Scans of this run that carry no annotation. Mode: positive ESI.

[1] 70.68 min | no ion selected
428.4; 999 / 807.7; 999

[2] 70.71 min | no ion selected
526.9; 999

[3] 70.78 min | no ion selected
452.2; 999 / 452.4; 999

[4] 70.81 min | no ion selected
595.9; 999 / 800.3; 500 / 1088.6; 500

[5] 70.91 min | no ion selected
452.5; 666 / 490.6; 333 / 1043.0; 999

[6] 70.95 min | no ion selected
460.7; 999 / 567.4; 999 / 799.6; 999

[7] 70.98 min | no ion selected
630.4; 999

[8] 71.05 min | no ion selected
568.0; 999

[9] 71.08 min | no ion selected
438.5; 500 / 460.9; 500 / 488.7; 500 / 753.7; 999 / 838.1; 500

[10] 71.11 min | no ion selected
458.5; 999 / 627.7; 999 / 678.1; 999 / 1018.6; 999

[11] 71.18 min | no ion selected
513.5; 500 / 863.0; 500 / 875.5; 999

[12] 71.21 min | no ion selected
545.1; 999 / 596.3; 999 / 738.4; 999 / 760.0; 999

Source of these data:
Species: Mus musculus
Instrument: ABI Sciex 4000 QTrap
Preparation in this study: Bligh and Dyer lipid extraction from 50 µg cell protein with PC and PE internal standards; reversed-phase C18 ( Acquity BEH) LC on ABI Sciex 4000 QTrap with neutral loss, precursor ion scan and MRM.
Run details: method: reversed phase, PE detection; material: cultured mouse embryonic fibroblasts; chromatography: Reversed phase; Aquity BEH C18 (150 × 1.0 mm, 1.7 μm)
Dataset: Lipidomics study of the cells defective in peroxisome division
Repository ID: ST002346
